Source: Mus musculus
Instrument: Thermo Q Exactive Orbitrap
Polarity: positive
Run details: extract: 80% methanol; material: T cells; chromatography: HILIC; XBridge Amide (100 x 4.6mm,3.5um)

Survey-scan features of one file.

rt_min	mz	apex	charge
8.24	112.0756	4.3e4	-
8.24	178.0859	4.2e4	-
8.24	145.0493	4.0e4	-
8.24	170.1286	2.8e4	-
8.24	148.0602	2.6e4	-
8.24	82.9448	2.6e4	-
8.24	193.1333	2.5e4	-
8.24	435.3679	2.4e4	-
8.24	106.9715	2.0e4	-
8.27	78.9556	1.2e5	-
8.27	251.1960	4.7e4	-
8.27	241.1906	3.1e4	-
8.27	101.1072	3.0e4	-
8.29	215.1750	1.2e5	-
8.29	174.1487	2.4e4	-
8.29	162.8991	2.1e4	-
8.29	130.1227	1.9e4	-
8.32	108.0807	5.4e4	-
8.35	290.2431	1.8e5	-
8.35	259.8919	4.7e4	-
8.35	62.9819	2.3e4	-
8.35	198.1233	2.2e4	-
8.35	123.0790	2.1e4	-
8.35	131.0530	2.1e4	-
8.38	348.9292	8.1e4	-
8.38	332.9555	6.6e4	-
8.38	548.4166	3.8e4	-
8.38	195.0762	2.6e4	-
8.38	241.9256	2.4e4	-
8.41	104.1069	1.2e5	-
8.41	175.1308	2.5e4	-
8.41	192.1015	1.9e4	-
8.44	258.1695	3.4e5	-
8.44	126.0168	2.2e5	-
8.44	310.9736	1.1e5	-
8.44	294.9997	6.4e4	-
8.44	451.9624	5.8e4	-
8.44	279.0929	5.0e4	-
8.44	84.0573	3.7e4	-
8.44	166.0928	3.7e4	-
8.44	473.9436	2.9e4	-
8.44	157.1698	2.5e4	-
8.44	135.0802	1.9e4	-
8.47	398.0322	1.9e5	-
8.47	136.0756	1.3e5	-
8.47	435.9883	8.3e4	-
8.47	420.0141	5.9e4	-
8.47	326.9475	5.6e4	-
8.47	561.0025	5.5e4	-
8.47	416.0025	4.8e4	-
8.47	183.1238	3.3e4	-
8.47	457.9698	3.3e4	-
8.47	246.0215	3.3e4	-
8.47	144.0456	3.2e4	-
8.47	289.1864	3.1e4	-
8.47	576.9756	3.0e4	-
8.47	230.0436	3.0e4	-
8.47	220.1329	2.7e4	-
8.47	165.0544	2.7e4	-
8.47	261.1230	2.2e4	-
8.50	182.0809	4.7e5	1
8.50	194.1173	3.8e5	-
8.50	132.0967	3.4e5	-
8.50	199.1438	6.5e4	-
8.50	188.2006	4.0e4	-
8.50	269.1068	3.0e4	-
8.50	178.0608	2.1e4	-
8.50	85.0759	2.0e4	-
8.52	112.1121	8.1e4	-
8.52	132.0835	7.5e4	-
8.52	130.0974	7.1e4	-
8.52	215.2227	5.7e4	-
8.52	73.0760	3.6e4	-
8.52	126.0327	3.5e4	-
8.52	110.0600	3.4e4	-
8.52	105.0698	2.6e4	-
8.52	214.1182	2.5e4	-
8.52	161.9926	2.4e4	-
8.52	106.0862	1.9e4	-
8.55	277.0613	4.0e5	-
8.55	261.0875	1.9e5	-
8.55	297.1584	1.1e5	-
8.55	489.1343	4.4e4	-
8.55	164.9811	4.3e4	-
8.55	242.0785	2.7e4	-
8.55	230.1858	2.4e4	-
8.58	247.0573	1.6e5	-
8.58	364.1199	1.2e5	-
8.58	245.2331	4.6e4	-
8.58	269.1855	2.7e4	-
8.58	75.0634	2.7e4	-
8.58	257.1857	2.4e4	-
8.61	204.2260	8.1e4	-
8.61	204.1327	3.9e4	-
8.61	74.0712	3.8e4	-
8.61	126.0126	3.0e4	-
8.61	174.1316	2.8e4	-
8.61	153.1383	2.8e4	-
8.61	199.0387	2.4e4	-
8.61	189.1019	2.1e4	-
8.64	129.1386	4.3e5	1
8.64	354.1684	9.6e4	-
8.64	229.2271	8.1e4	-
8.64	132.1185	7.6e4	-
8.64	165.9731	5.6e4	-
8.64	142.0862	3.1e4	-
8.64	226.1046	2.8e4	-
8.64	188.0915	2.5e4	-
8.64	146.1845	2.3e4	-
8.66	126.0170	3.4e5	-
8.66	126.0180	3.3e5	-
8.66	116.0653	2.1e5	-
8.66	189.0302	2.0e5	-
8.66	236.1488	1.9e5	-
8.66	127.0189	1.5e5	-
8.66	225.2069	1.2e5	-
8.66	518.0918	1.2e5	-
8.66	539.0215	1.2e5	-
8.66	116.0635	1.0e5	-
8.66	523.0472	9.4e4	-
8.66	155.1177	8.4e4	-
8.66	126.0295	7.9e4	-
8.66	126.0370	7.8e4	-
8.66	378.0459	7.0e4	-
8.66	126.0050	6.5e4	-
8.66	664.0332	3.9e4	-
8.66	80.9636	3.4e4	-
8.66	143.0426	3.1e4	-
8.66	231.2175	2.8e4	-
8.66	194.0479	2.5e4	-
8.66	242.1744	2.4e4	-
8.66	240.1339	2.2e4	-
8.69	376.0504	4.6e5	-
8.69	127.0213	3.8e5	-
8.69	414.0065	1.9e5	-
8.69	393.0770	1.7e5	-
8.69	273.0180	1.7e5	-
8.69	491.1139	1.5e5	-
8.69	257.1162	1.4e5	-
8.69	501.0652	1.1e5	-
8.69	243.1005	1.0e5	-
8.69	108.0112	1.0e5	-
8.69	773.0743	6.8e4	-
8.69	616.1270	6.6e4	-
8.69	288.9919	6.5e4	-
8.69	626.0784	6.4e4	-
8.69	144.0478	5.8e4	-
8.69	184.1330	3.9e4	-
8.69	541.0175	3.9e4	-
8.69	236.1389	3.4e4	-
8.69	157.0639	2.9e4	-
8.69	400.0280	2.8e4	-
8.69	103.0865	2.7e4	-
8.72	141.0657	1.8e5	-
8.72	117.0677	1.7e5	-
8.72	88.1120	1.1e5	-
8.72	149.9994	7.3e4	-
8.72	197.0917	2.9e4	-
8.72	198.1234	2.3e4	-
8.75	165.9762	1.0e5	-
8.75	126.0381	7.6e4	-
8.75	130.0651	4.8e4	-
8.75	366.0988	3.9e4	-
8.75	763.1216	3.4e4	-
8.75	144.0805	3.3e4	-
8.75	140.0816	3.1e4	-
8.75	263.0666	3.0e4	-
8.75	294.1543	2.7e4	-
8.75	200.1277	2.6e4	-
8.75	212.1390	2.4e4	-
8.78	201.9334	2.8e5	-
8.78	169.9856	1.8e5	-
8.78	388.0809	9.8e4	-
8.78	529.0695	9.3e4	-
8.78	513.0955	9.0e4	-
8.78	404.0551	8.1e4	-
8.78	492.3247	4.7e4	-
8.78	149.0071	4.7e4	-
8.78	183.0612	3.2e4	-
8.78	157.0605	3.0e4	-
8.78	210.1233	2.0e4	-
8.81	116.0748	5.0e5	1
8.81	185.9595	4.4e5	-
8.81	116.0843	1.2e5	-
8.81	348.9295	8.2e4	-
8.81	426.0365	6.4e4	-
8.81	203.9316	4.6e4	-
8.81	166.0800	4.3e4	-
8.81	410.0626	3.8e4	-
8.81	211.0120	3.6e4	-
8.81	152.1433	3.3e4	-
8.81	308.2171	3.2e4	-
8.81	193.1333	3.1e4	-
8.81	77.0709	2.6e4	-
8.83	132.0971	3.4e5	-
8.83	157.0970	3.0e5	1
8.83	116.0760	2.2e5	1
8.83	116.0545	7.8e4	-
8.83	205.0680	5.9e4	-
8.83	274.1044	4.2e4	-
